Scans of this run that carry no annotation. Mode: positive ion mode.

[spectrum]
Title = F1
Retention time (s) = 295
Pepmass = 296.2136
Ion m/z|Rel. Int. [%]
105.038|2
120.048|4
124.894|3
128.048|2
145.053|4
154.072|2
156.080|4
158.061|6
159.069|24
160.077|4
162.060|2
167.074|2
168.084|10
169.082|2
172.079|26
173.088|5
182.097|2
183.071|16
184.078|100
185.085|60
186.093|11
187.095|3
196.071|4
197.085|3
198.094|8
199.098|2
200.103|3
204.072|2
210.094|13
211.103|6
212.118|3
214.132|2
235.171|2
240.143|2
254.172|2
296.209|32

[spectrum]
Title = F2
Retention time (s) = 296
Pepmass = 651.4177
Ion m/z|Rel. Int. [%]
69.068|2
83.052|6
85.031|4
93.072|2
95.087|5
101.064|4
109.107|2
110.108|3
111.046|6
111.119|12
112.078|2
113.064|2
121.073|2
129.058|5
135.119|42
136.128|4
147.072|3
153.059|6
153.130|100
154.133|12
155.142|2
157.052|8
158.053|2
159.069|2
171.071|3
171.140|87
172.144|9
177.057|4
189.149|21
201.077|3
211.104|3
213.066|2
239.093|12
257.107|10
275.123|5
293.125|11

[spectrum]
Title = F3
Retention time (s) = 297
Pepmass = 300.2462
Ion m/z|Rel. Int. [%]
159.071|46
160.075|8
168.085|4
172.078|28
173.085|8
174.083|2
176.074|1
184.078|33
185.085|19
186.094|8
187.095|1
198.095|4
199.097|2
214.123|2
298.221|100

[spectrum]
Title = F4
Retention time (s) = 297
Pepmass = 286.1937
Ion m/z|Rel. Int. [%]
130.069|3
133.052|2
143.087|1
146.060|6
147.072|3
158.061|2
159.073|5
160.079|1
162.060|4
170.062|1
172.074|4
174.061|4
174.974|1
175.066|37
176.071|7
185.082|2
186.057|100
187.060|18
188.071|15
189.081|4
198.058|1
200.073|7
201.080|8
202.089|4
203.090|2
204.947|3
214.089|4
227.088|1
228.108|2
230.115|1
244.130|1
245.137|1
247.148|1
258.151|2
266.108|2
284.208|2

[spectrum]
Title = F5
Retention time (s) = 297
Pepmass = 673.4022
Ion m/z|Rel. Int. [%]
85.032|8
121.105|9
159.000|11
170.048|12
183.104|12
193.123|7
211.052|7
211.137|22
241.152|9
263.049|7
307.268|8
315.108|100
316.118|14
333.122|30
341.151|9
357.199|11
358.183|7
381.261|66
382.267|48
383.267|11
456.189|12
503.248|18
503.697|7
504.231|5
527.330|22
528.338|9
558.896|12

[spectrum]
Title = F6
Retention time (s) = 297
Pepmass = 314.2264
Ion m/z|Rel. Int. [%]
120.052|6
132.083|10
146.061|34
147.072|6
151.896|7
158.062|17
159.070|82
160.073|20
162.057|17
168.081|7
172.078|45
173.084|11
174.063|14
175.066|100
176.072|21
183.064|10
184.073|25
185.082|20
186.084|9
188.073|47
189.078|22
198.095|20
200.076|9
202.088|9
203.099|6
211.101|5
212.112|8
213.113|7
214.156|6
216.110|7
217.105|6
227.098|9
254.183|6
281.175|8
296.202|7
312.232|90

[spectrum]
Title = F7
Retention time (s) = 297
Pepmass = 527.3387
Ion m/z|Rel. Int. [%]
169.049|6
198.097|7
211.134|78
212.134|13
229.139|6
300.237|8
305.138|6
314.789|15
357.193|59
358.194|11
364.253|7
381.267|100
382.260|23
383.270|14
388.992|6
401.155|7
423.271|14
511.914|10

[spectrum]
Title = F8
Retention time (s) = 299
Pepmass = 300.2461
Ion m/z|Rel. Int. [%]
145.055|2
146.061|2
159.070|38
160.074|7
168.084|5
169.084|1
172.079|37
173.084|8
177.048|1
184.079|34
185.085|22
186.093|6
187.096|2
198.095|3
199.101|1
214.123|1
298.220|100

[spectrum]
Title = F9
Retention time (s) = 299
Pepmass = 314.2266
Ion m/z|Rel. Int. [%]
144.049|5
145.048|4
146.061|24
147.069|6
156.093|3
158.063|7
159.070|80
160.077|16
161.081|5
162.056|6
170.065|4
172.078|49
173.084|19
174.058|27
175.065|70
176.067|17
177.075|4
183.068|7
184.079|25
185.083|9
186.091|12
188.074|48
189.083|12
197.091|4
198.092|19
199.100|11
200.111|10
201.118|4
202.090|6
212.112|7
240.144|6
256.168|7
270.191|5
296.205|6
298.215|4
312.235|100

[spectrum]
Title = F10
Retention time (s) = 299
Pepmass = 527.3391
Ion m/z|Rel. Int. [%]
169.047|21
170.053|8
187.059|14
193.123|11
211.132|100
212.127|9
258.151|9
263.121|8
298.229|10
315.174|9
316.241|7
357.190|62
358.187|20
379.250|23
380.092|8
381.262|90
381.840|6
382.268|25
383.278|15
388.891|7
400.198|6
423.258|9
509.307|8
525.309|10

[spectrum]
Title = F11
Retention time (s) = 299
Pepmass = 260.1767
Ion m/z|Rel. Int. [%]
146.062|22
147.064|8
148.071|24
158.053|10
159.068|5
161.097|10
170.062|11
174.058|13
175.064|100
176.070|6
186.085|7
188.080|17
221.210|10
258.146|10

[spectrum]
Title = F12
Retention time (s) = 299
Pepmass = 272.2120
Ion m/z|Rel. Int. [%]
146.061|14
153.077|12
159.068|44
160.071|10
172.072|12
177.064|8
184.078|29
185.085|18
186.089|26
186.232|11
187.100|13
198.098|10
200.076|11
222.910|9
270.189|100

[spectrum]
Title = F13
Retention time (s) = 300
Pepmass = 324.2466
Ion m/z|Rel. Int. [%]
132.083|25
146.030|61
159.068|87
160.071|91
168.081|33
172.075|40
173.081|63
183.070|72
184.086|60
190.026|22
198.097|100
199.095|33
210.099|27
242.163|44
260.090|36
271.091|30
296.229|36
322.218|31

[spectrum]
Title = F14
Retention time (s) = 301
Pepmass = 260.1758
Ion m/z|Rel. Int. [%]
146.064|16
147.072|18
159.077|6
163.061|6
172.080|8
175.063|100
176.070|22
186.058|18
188.069|18
189.070|12
200.100|10
202.083|6

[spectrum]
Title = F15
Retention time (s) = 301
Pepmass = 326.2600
Ion m/z|Rel. Int. [%]
120.048|4
146.061|7
156.088|6
159.067|51
160.077|12
162.054|5
167.008|6
168.098|5
170.090|9
172.083|41
173.085|6
175.071|8
176.159|5
182.106|6
183.062|7
184.078|13
185.084|12
186.096|15
187.103|6
190.035|21
194.223|5
198.093|35
199.102|24
201.115|5
210.099|6
211.103|5
212.113|8
224.111|15
228.137|5
240.148|6
324.236|100

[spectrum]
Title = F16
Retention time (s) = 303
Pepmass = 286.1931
Ion m/z|Rel. Int. [%]
131.074|3
133.052|3
146.065|6
147.068|11
159.065|5
160.071|4
174.050|4
175.067|57
176.060|9
182.097|4
183.070|4
184.078|5
186.058|100
187.059|6
188.075|15
189.072|7
190.079|6
198.098|3
200.070|8
201.079|4
202.087|8
204.027|4
214.091|4
214.156|3
217.105|4
244.151|4
245.168|3
248.141|4
250.164|4
256.127|5
258.202|4
284.176|3

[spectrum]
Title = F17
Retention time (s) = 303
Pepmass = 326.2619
Ion m/z|Rel. Int. [%]
122.054|6
144.045|6
145.060|9
147.049|5
149.127|7
158.059|5
159.070|49
160.077|17
168.084|8
172.079|97
173.080|21
175.061|5
175.128|5
178.051|6
180.045|6
183.068|6
184.081|44
185.083|15
186.094|20
190.040|5
198.094|45
199.104|14
200.110|10
202.092|8
210.090|5
212.108|13
216.101|4
224.113|15
225.114|4
226.120|5
228.147|4
244.131|4
254.162|6
268.171|5
310.933|6
324.235|100

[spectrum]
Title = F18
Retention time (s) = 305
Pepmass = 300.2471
Ion m/z|Rel. Int. [%]
158.063|3
159.071|100
160.075|13
168.084|5
172.078|66
173.083|20
184.079|42
185.085|22
186.092|11
198.093|4
214.123|3
228.141|3
298.220|97

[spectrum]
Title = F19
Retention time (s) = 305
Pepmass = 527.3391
Ion m/z|Rel. Int. [%]
169.049|5
179.158|7
183.026|4
183.104|4
187.063|11
209.065|4
210.885|5
211.132|96
212.127|8
230.250|4
242.172|4
244.173|4
247.208|5
273.110|5
300.249|4
302.238|4
311.135|4
316.216|6
317.146|4
356.888|3
357.188|77
357.793|3
358.197|17
358.357|5
359.201|10
379.253|5
381.263|100
382.267|25
382.980|8
383.267|4
423.231|5
445.335|4
474.560|8
525.302|11
525.648|4

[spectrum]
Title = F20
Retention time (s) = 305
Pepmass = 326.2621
Ion m/z|Rel. Int. [%]
145.053|3
158.070|2
159.069|32
160.075|11
163.024|2
168.080|5
169.115|2
170.061|2
171.077|2
172.077|70
173.086|15
174.067|2
175.064|3
182.096|2
183.064|2
184.080|28
185.083|13
186.091|10
196.080|3
198.095|24
199.097|12
200.112|3
201.114|2
210.094|4
211.103|4
212.105|2
214.119|5
224.114|4
226.119|2
231.965|3
238.122|2
238.919|2
243.185|3
270.178|4
284.229|2
324.235|100

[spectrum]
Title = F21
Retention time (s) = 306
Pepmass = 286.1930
Ion m/z|Rel. Int. [%]
104.047|6
117.064|5
130.076|8
140.061|5
146.061|11
147.070|13
158.061|6
159.069|13
160.087|7
162.061|11
170.059|7
171.069|6
172.071|6
173.084|7
174.056|11
175.065|78
176.072|26
185.085|5
186.057|100
188.074|17
189.079|10
200.072|17
201.078|10
202.091|20
203.090|8
214.081|7
215.090|8
220.064|7
228.141|5
230.057|4
268.181|6
284.224|8

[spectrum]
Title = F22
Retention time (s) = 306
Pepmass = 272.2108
Ion m/z|Rel. Int. [%]
143.056|16
145.053|14
158.069|10
159.072|100
160.083|24
168.083|10
170.061|11
172.081|65
173.080|25
175.067|52
184.082|68
185.093|16
186.086|28
188.071|17
212.109|11
270.192|47

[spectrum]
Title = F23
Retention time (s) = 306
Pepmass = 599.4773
Ion m/z|Rel. Int. [%]
265.058|9
285.079|7
298.219|31
298.783|4
299.216|9
300.236|100
301.234|24
302.249|11
312.092|7
316.227|7
316.715|5
317.232|9
320.287|5
322.206|15
327.249|20
343.250|7
596.395|6

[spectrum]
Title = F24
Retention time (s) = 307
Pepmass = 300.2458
Ion m/z|Rel. Int. [%]
104.066|3
128.988|3
130.069|3
131.074|4
145.057|4
158.058|5
159.070|94
160.077|13
168.089|4
169.084|2
172.080|59
173.082|9
174.083|4
175.063|3
184.077|58
185.088|20
186.096|30
188.071|2
198.095|8
199.094|2
200.112|5
201.078|2
203.044|3
211.867|4
214.097|5
215.146|2
244.210|2
297.228|2
298.219|100

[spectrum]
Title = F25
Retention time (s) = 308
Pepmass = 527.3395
Ion m/z|Rel. Int. [%]
169.050|16
187.061|17
209.868|5
211.133|72
211.982|2
212.139|10
213.131|4
227.098|3
229.145|3
237.139|3
238.153|2
239.038|3
242.053|3
242.162|3
245.117|3
252.153|3
304.225|2
316.216|3
317.123|2
318.157|5
355.173|3
357.191|78
358.190|17
359.209|2
368.242|4
379.445|2
381.263|100
382.266|24
383.269|3
408.684|4
411.201|3
499.158|3
510.300|3
511.322|4
525.312|3
525.546|3

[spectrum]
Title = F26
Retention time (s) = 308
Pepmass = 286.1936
Ion m/z|Rel. Int. [%]
145.053|9
146.063|31
147.069|12
158.053|9
159.073|9
160.111|10
174.063|11
175.064|81
176.069|19
179.089|9
184.085|11
185.079|6
186.060|100
187.061|10
188.079|44
189.078|6
198.097|7
200.069|23
202.093|12
204.236|9
214.091|12
216.114|14
226.081|7
231.034|8
258.146|10
284.208|6

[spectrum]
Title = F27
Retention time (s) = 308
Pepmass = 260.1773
Ion m/z|Rel. Int. [%]
132.090|12
144.046|11
146.064|12
147.071|10
148.070|9
156.096|13
159.085|13
174.053|14
175.064|100
176.069|11
176.142|8
186.052|10
188.071|14
216.101|11
233.112|11
258.150|11

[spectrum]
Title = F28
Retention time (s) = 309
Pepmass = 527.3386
Ion m/z|Rel. Int. [%]
169.047|5
171.144|3
187.055|7
211.132|57
212.134|11
221.039|2
230.144|2
249.177|2
269.101|3
272.163|3
288.199|3
289.022|2
301.132|2
306.130|4
314.134|2
319.136|3
329.155|3
330.174|3
357.194|98
358.188|7
365.155|3
381.263|100
382.083|2
382.266|17
383.275|3
399.213|3
409.201|2
411.215|3
453.281|3
478.220|3
510.301|2
525.315|3

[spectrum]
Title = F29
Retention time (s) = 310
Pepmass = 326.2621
Ion m/z|Rel. Int. [%]
120.055|2
145.048|3
158.062|2
159.070|32
160.076|12
161.080|5
167.074|2
170.069|2
172.076|86
173.085|20
174.101|2
175.069|3
183.074|5
184.079|31
184.999|2
185.084|10
186.096|7
196.073|4
198.096|34
199.101|14
200.106|7
201.106|2
203.154|2
210.093|4
212.108|4
214.134|2
224.111|5
225.117|4
226.123|2
228.137|2
229.159|2
256.175|2
268.182|2
271.134|2
284.197|3
324.237|100

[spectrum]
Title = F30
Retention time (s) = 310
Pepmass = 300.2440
Ion m/z|Rel. Int. [%]
133.052|5
146.069|4
158.059|9
159.071|29
160.075|6
162.062|4
172.077|33
174.084|4
175.066|4
176.074|3
184.080|19
185.083|6
186.088|9
199.104|3
200.104|3
212.109|4
215.118|4
230.870|4
253.086|5
298.221|100

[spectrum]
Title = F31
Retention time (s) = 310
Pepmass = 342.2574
Ion m/z|Rel. Int. [%]
146.061|16
156.080|12
158.063|75
159.072|68
160.079|35
161.073|18
162.056|29
172.078|81
173.082|18
176.073|26
177.133|14
183.070|20
184.079|28
185.085|24
186.061|21
187.097|16
188.076|26
196.079|39
198.096|35
200.146|16
210.136|13
214.091|17
225.124|11
226.129|15
228.128|15
230.115|13
238.117|15
240.153|15
244.131|19
267.160|13
295.090|12
306.231|13
322.207|18
323.226|19
324.244|39
340.233|100

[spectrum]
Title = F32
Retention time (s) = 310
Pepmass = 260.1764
Ion m/z|Rel. Int. [%]
105.038|19
142.060|15
146.060|16
159.073|18
165.193|9
175.065|100
176.072|24
186.053|14
188.076|9
189.087|9
200.104|13
258.158|25

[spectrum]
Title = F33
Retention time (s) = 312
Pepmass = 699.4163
Ion m/z|Rel. Int. [%]
153.132|6
169.052|28
188.063|6
203.100|6
211.133|26
218.046|7
226.129|6
229.072|7
239.088|9
242.818|12
257.098|5
263.039|5
290.932|5
315.112|66
316.131|4
317.109|5
333.121|22
334.171|6
357.198|24
375.150|5
375.261|6
391.095|8
407.279|100
408.277|25
409.287|18
410.303|4
503.250|43
504.253|16
531.283|7
538.235|8
553.335|47
554.352|18
555.345|12

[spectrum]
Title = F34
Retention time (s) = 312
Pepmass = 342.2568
Ion m/z|Rel. Int. [%]
79.057|19
158.061|11
159.073|100
160.077|37
162.058|19
172.076|40
174.063|20
175.027|14
176.071|12
183.070|24
184.077|24
186.074|23
188.076|17
189.079|15
196.084|14
200.113|32
201.079|14
202.092|12
211.136|12
212.128|19
225.124|13
228.151|13
238.123|20
240.154|12
244.141|18
249.006|12
254.158|16
256.138|14
260.173|24
264.033|11
295.057|14
300.193|14
324.240|16
340.226|39

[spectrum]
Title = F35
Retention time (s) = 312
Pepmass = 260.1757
Ion m/z|Rel. Int. [%]
104.054|16
129.061|12
146.061|51
147.072|33
159.073|10
162.062|10
172.080|14
175.065|100
176.068|15
177.077|11
186.075|15
188.076|12
189.093|11
192.071|12

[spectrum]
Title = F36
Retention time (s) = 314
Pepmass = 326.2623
Ion m/z|Rel. Int. [%]
145.050|1
146.056|1
158.068|2
159.071|33
160.077|10
168.083|2
172.079|91
173.086|16
174.088|2
182.106|2
183.073|6
184.079|33
185.085|18
186.090|12
190.035|1
196.078|1
198.095|36
199.103|7
200.104|8
210.096|5
211.098|2
212.113|3
213.108|1
214.128|4
224.109|5
225.115|2
228.143|1
240.142|1
244.171|1
253.147|1
256.175|1
268.182|2
282.231|2
316.715|1
324.237|100
324.741|1

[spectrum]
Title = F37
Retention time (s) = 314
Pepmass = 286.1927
Ion m/z|Rel. Int. [%]
83.057|11
117.071|8
120.048|11
146.057|13
159.073|10
170.112|8
174.053|18
175.064|100
176.066|5
184.084|10
186.057|93
187.068|8
188.073|56
189.074|14
194.081|8
202.083|17
229.130|6
242.163|7
244.138|7
249.136|7
258.192|6
268.161|8

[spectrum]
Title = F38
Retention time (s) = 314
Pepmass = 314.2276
Ion m/z|Rel. Int. [%]
71.047|13
102.099|17
143.011|12
145.030|14
146.063|26
147.064|12
159.081|9
160.080|27
168.089|9
172.080|19
174.059|26
175.069|100
176.151|13
184.089|26
186.053|31
187.059|16
188.073|52
189.071|15
190.081|16
198.098|19
199.066|16
200.068|13
203.063|12
212.109|13
214.082|11
230.135|12
245.108|20
263.119|11
267.107|21
287.225|13
296.339|15
312.220|14

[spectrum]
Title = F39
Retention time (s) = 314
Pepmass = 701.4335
Ion m/z|Rel. Int. [%]
163.151|10
169.058|12
171.069|8
211.145|11
212.141|12
231.083|8
239.176|9
304.059|7
312.036|6
315.109|100
316.114|8
324.224|8
328.127|7
333.123|6
334.101|12
357.194|11
376.254|12
383.206|10
407.284|19
408.283|9
409.293|59
410.299|9
411.292|11
493.309|7
503.249|39
504.262|5
506.267|6
525.226|6
531.292|11
532.291|7
553.319|8
555.349|20
563.503|7
699.404|35

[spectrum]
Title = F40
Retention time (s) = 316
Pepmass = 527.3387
Ion m/z|Rel. Int. [%]
71.053|3
83.051|3
98.974|2
133.081|2
153.006|2
169.051|9
177.040|2
187.061|17
188.062|2
189.070|2
211.133|58
212.136|8
213.132|3
215.128|3
221.106|2
229.159|2
252.171|2
263.049|2
270.137|3
283.150|2
302.694|2
314.100|2
339.188|3
357.191|73
357.959|2
358.195|9
365.264|2
380.801|2
381.264|100
382.271|28
385.305|2
415.232|5
437.155|2
439.263|2
501.498|2
509.308|2

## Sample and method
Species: Pseudomonas aeruginosa
MS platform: microTOF LC
Preparation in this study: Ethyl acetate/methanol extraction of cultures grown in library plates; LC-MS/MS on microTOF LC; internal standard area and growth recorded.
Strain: PA14
Genotype: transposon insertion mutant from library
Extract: ethyl acetate/methanol
Study: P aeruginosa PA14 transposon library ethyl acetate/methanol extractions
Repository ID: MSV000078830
